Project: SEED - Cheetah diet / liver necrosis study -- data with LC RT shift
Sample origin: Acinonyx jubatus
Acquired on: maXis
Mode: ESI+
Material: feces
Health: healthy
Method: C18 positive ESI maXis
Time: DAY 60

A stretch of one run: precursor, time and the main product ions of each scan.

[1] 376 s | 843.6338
M [5-25%]: m/z 357.2785; 395.3022; 413.3058; 416.3257
S [25-60%]: m/z 398.3138; 415.3217
VS [above 60% of base peak]: m/z 397.3101

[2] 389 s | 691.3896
W [below 5%]: m/z 462.2513; 506.2467; 507.2561; 578.3022; 620.3520
M [5-25%]: m/z 619.3325
VS [above 60% of base peak]: m/z 691.3901

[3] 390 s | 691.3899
W [below 5%]: m/z 462.2650; 478.2471; 498.3713; 689.3697
M [5-25%]: m/z 497.3661; 534.3220; 619.3314; 620.3345
VS [above 60% of base peak]: m/z 691.3896

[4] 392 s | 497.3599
M [5-25%]: m/z 95.0846; 109.1004; 135.1170; 163.1476; 175.1482; 185.0782; 201.1646; 203.1796
VS [above 60% of base peak]: m/z 184.0730; 497.3586

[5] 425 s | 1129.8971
W [below 5%]: m/z 323.2768
M [5-25%]: m/z 341.2863; 360.3003; 361.2947
VS [above 60% of base peak]: m/z 359.2948

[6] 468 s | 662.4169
W [below 5%]: m/z 477.2802; 591.3604
M [5-25%]: m/z 222.1105; 462.2600; 476.2760; 534.3170; 548.3294; 590.3601
S [25-60%]: m/z 589.3582
VS [above 60% of base peak]: m/z 662.4173

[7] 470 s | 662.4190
W [below 5%]: m/z 377.2041; 534.3163
M [5-25%]: m/z 222.1109; 462.2577; 476.2719; 477.2770; 548.3344; 590.3622
S [25-60%]: m/z 589.3585
VS [above 60% of base peak]: m/z 662.4174

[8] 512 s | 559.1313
W [below 5%]: m/z 242.8480
M [5-25%]: m/z 184.8887; 224.0680; 225.0617; 357.0678
VS [above 60% of base peak]: m/z 559.1287

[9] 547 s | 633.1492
W [below 5%]: m/z 184.8870; 223.0649; 249.1130; 282.0468; 295.1533; 341.0311
M [5-25%]: m/z 123.0432; 355.0710; 357.0685
VS [above 60% of base peak]: m/z 633.1514

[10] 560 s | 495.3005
W [below 5%]: m/z 123.0423; 242.8475
M [5-25%]: m/z 184.8898; 493.3114
VS [above 60% of base peak]: m/z 495.2982

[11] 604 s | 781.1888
W [below 5%]: m/z 223.0661; 286.0116; 287.0111; 299.0592; 300.0602; 343.0233; 356.0716
M [5-25%]: m/z 355.0711; 357.0646
VS [above 60% of base peak]: m/z 781.1874

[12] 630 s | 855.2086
M [5-25%]: m/z 223.0648; 299.0618; 356.0694; 358.0676; 360.0248; 371.1033; 372.0990
S [25-60%]: m/z 355.0708; 357.0687
VS [above 60% of base peak]: m/z 855.2045

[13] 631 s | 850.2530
M [5-25%]: m/z 223.0637; 281.0528; 357.0695; 372.1020
S [25-60%]: m/z 299.0622; 356.0718; 359.0302; 371.1017; 429.0871
VS [above 60% of base peak]: m/z 355.0696

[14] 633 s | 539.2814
M [5-25%]: m/z 123.0414; 179.1044; 181.0838; 209.0813; 223.0939; 237.1100; 282.2795; 365.1541; 537.2570
VS [above 60% of base peak]: m/z 537.3392

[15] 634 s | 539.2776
M [5-25%]: m/z 123.0433; 193.0827; 237.1093; 299.3011; 318.7910; 363.7880; 426.8017; 537.2563
S [25-60%]: m/z 282.2778
VS [above 60% of base peak]: m/z 537.3406

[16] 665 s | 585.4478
W [below 5%]: m/z 107.9653; 158.9607; 193.0793; 227.0861; 311.1466
M [5-25%]: m/z 237.1101; 529.3844; 582.3708; 583.3731
VS [above 60% of base peak]: m/z 585.4493

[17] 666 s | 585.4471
M [5-25%]: m/z 123.0403; 137.0582; 175.0330; 237.1099; 239.1285; 323.1501; 529.3909; 582.3646; 583.3180
VS [above 60% of base peak]: m/z 585.4490

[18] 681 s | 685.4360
W [below 5%]: m/z 158.9642
VS [above 60% of base peak]: m/z 685.4359

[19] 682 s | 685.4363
VS [above 60% of base peak]: m/z 685.4363

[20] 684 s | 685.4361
VS [above 60% of base peak]: m/z 685.4362

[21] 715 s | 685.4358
M [5-25%]: m/z 80.9484; 123.0408; 158.9641; 216.9238; 218.9172; 226.9511; 237.1108; 683.3424; 683.4097
VS [above 60% of base peak]: m/z 685.4348

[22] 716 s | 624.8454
W [below 5%]: m/z 475.9930; 477.9885
M [5-25%]: m/z 158.9627; 216.9230; 226.9514; 540.0035; 623.0275
VS [above 60% of base peak]: m/z 622.0289

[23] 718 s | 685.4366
W [below 5%]: m/z 128.9507
M [5-25%]: m/z 123.0421; 158.9643; 216.9233; 226.9500; 243.9422; 279.1195; 683.4246; 683.6312
VS [above 60% of base peak]: m/z 685.4358

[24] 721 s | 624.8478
W [below 5%]: m/z 558.0145
M [5-25%]: m/z 90.9774; 158.9639; 216.9231; 226.9527; 477.9872; 540.0064; 623.0325
VS [above 60% of base peak]: m/z 622.0283

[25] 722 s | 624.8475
M [5-25%]: m/z 158.9633; 216.9224; 226.9508; 540.0037; 623.0310
VS [above 60% of base peak]: m/z 622.0286

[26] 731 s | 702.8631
W [below 5%]: m/z 90.9763; 280.8980; 294.9400; 430.9101
M [5-25%]: m/z 362.9264
S [25-60%]: m/z 158.9645
VS [above 60% of base peak]: m/z 226.9511
